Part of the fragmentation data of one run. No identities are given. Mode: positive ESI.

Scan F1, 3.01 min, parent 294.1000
132.095 187
133.121 82
160.114 999
161.074 622
247.131 64
248.116 87

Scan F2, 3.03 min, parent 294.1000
132.146 185
133.145 92
160.117 999
161.108 683
247.163 65
248.180 104

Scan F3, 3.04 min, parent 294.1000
132.111 189
133.114 106
160.076 999
161.067 821
247.144 67
248.133 137

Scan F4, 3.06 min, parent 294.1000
132.074 189
133.067 59
160.031 999
161.045 481
247.099 69
248.120 70

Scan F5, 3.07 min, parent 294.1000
132.110 179
133.107 68
160.097 999
161.068 609
247.181 75
248.169 90

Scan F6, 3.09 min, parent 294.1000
132.097 182
133.101 90
160.086 999
161.089 769
247.145 65
248.172 114

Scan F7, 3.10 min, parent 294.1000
132.080 195
133.082 105
160.037 999
161.044 765
247.119 53
248.139 122

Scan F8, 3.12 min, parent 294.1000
132.083 190
133.081 103
160.077 999
161.054 803
247.163 63
248.113 121

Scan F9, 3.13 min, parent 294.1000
132.096 188
133.121 95
160.089 999
161.066 754
247.169 71
248.136 117

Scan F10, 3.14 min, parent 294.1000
132.096 187
133.121 93
160.066 999
161.065 730
247.172 59
248.150 108

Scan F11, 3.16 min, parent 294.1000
132.094 171
133.089 91
160.075 999
161.046 669
247.084 67
248.127 96

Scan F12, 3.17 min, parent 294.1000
132.102 174
133.108 85
160.066 999
161.065 698
247.144 51
248.172 94

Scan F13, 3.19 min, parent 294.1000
132.131 178
133.096 94
160.113 999
161.078 735
247.126 54
248.138 95

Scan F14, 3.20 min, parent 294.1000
132.113 187
133.106 60
160.077 999
161.071 486
247.169 68
248.155 59

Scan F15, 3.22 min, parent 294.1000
132.077 187
133.118 81
160.087 999
161.048 627
247.112 58
248.158 79

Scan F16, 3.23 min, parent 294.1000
132.100 173
133.089 83
160.101 999
161.065 630
247.154 63
248.149 92

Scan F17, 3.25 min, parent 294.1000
132.077 182
133.051 103
160.059 999
161.045 738
247.131 61
248.101 106

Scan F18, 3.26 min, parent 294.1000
132.109 179
133.078 96
160.079 999
161.068 788
247.147 51
248.140 117

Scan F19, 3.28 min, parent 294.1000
132.082 159
133.090 58
160.065 999
161.046 460
247.103 69
248.113 71

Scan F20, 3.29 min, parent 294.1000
132.068 173
133.074 78
160.100 999
161.038 675
247.128 64
248.097 101

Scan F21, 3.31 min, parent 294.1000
132.128 184
133.122 78
160.112 999
161.094 678
247.181 61
248.163 111

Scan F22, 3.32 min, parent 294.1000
132.086 168
133.066 71
160.063 999
161.050 571
247.127 61
248.134 85

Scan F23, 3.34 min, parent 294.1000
132.056 180
133.079 89
160.056 999
161.048 618
247.131 61
248.145 97

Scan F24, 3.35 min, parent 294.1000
132.074 165
133.097 99
160.065 999
161.043 728
247.082 55
248.150 107

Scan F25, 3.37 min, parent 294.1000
132.092 183
133.084 55
160.091 999
161.060 430
247.118 72
248.164 60

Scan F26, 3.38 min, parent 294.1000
132.087 183
133.086 90
160.069 999
161.066 771
247.133 51
248.136 104

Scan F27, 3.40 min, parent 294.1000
132.107 188
133.096 123
160.081 999
161.074 930
247.192 49
248.146 126

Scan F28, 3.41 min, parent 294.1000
132.060 170
133.082 74
160.021 999
161.055 472
247.109 73
248.115 78

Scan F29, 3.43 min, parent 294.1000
132.107 180
133.129 90
160.113 999
161.094 670
247.140 54
248.151 101

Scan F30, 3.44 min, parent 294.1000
132.110 174
133.099 97
160.064 999
161.047 686
247.162 72
248.152 104

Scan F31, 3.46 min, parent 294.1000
132.105 179
133.116 99
160.082 999
161.069 764
247.125 63
248.145 109

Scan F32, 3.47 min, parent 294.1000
132.073 166
133.078 73
160.101 999
161.071 598
247.144 72
248.156 102

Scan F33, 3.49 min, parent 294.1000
132.091 171
133.121 103
160.084 999
161.072 767
247.178 52
248.187 118

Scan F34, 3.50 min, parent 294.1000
132.111 179
133.094 68
160.099 999
161.084 570
247.140 55
248.176 84

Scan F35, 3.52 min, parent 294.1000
132.074 195
133.112 88
160.075 999
161.053 647
247.135 59
248.160 93

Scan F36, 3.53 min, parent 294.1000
132.086 189
133.060 93
160.067 999
161.057 802
247.118 52
248.112 105

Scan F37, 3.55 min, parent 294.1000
132.084 202
133.080 90
160.073 999
161.067 828
247.160 54
248.139 125

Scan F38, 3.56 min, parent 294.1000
132.092 172
133.092 100
160.081 999
161.055 727
247.106 65
248.128 109

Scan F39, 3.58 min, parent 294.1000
132.110 207
133.139 131
160.090 937
161.094 999
247.200 43
248.178 152

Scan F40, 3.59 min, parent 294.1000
132.092 160
133.097 89
160.110 999
161.074 643
247.099 64
248.144 108

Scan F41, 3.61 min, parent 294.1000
132.077 179
133.094 72
160.104 999
161.059 596
247.176 77
248.183 87

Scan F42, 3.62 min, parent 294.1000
132.129 190
133.133 109
160.092 999
161.094 767
247.154 52
248.180 128

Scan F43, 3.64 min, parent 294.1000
132.067 154
133.070 88
160.089 999
161.047 628
247.132 59
248.115 89

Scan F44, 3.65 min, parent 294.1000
132.124 181
133.128 99
160.077 999
161.089 742
247.136 67
248.137 106

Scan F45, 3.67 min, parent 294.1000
132.094 158
133.114 61
160.085 999
161.074 510
247.158 65
248.146 66

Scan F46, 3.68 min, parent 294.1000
132.087 184
133.124 82
160.065 999
161.072 567
247.123 64
248.177 73

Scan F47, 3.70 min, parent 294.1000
132.095 177
133.065 104
160.070 999
161.029 791
247.121 63
248.110 115

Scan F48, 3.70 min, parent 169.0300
109.051 21
123.125 52
125.086 21
126.100 74
127.037 30
141.034 999
141.976 29
151.056 109
151.982 362

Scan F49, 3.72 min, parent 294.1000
132.071 177
133.085 70
160.069 999
161.034 576
247.106 80
248.173 79

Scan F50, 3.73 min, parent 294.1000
132.088 173
133.098 102
160.042 999
161.047 784
247.147 60
248.137 103

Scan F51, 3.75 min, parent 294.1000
132.073 199
133.065 92
160.063 999
161.049 759
247.095 61
248.155 112

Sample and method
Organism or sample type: Homo sapiens
Acquired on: LTQ Orbitrap Velos (Thermo Scientific)
Material: maternal plasma
Dataset: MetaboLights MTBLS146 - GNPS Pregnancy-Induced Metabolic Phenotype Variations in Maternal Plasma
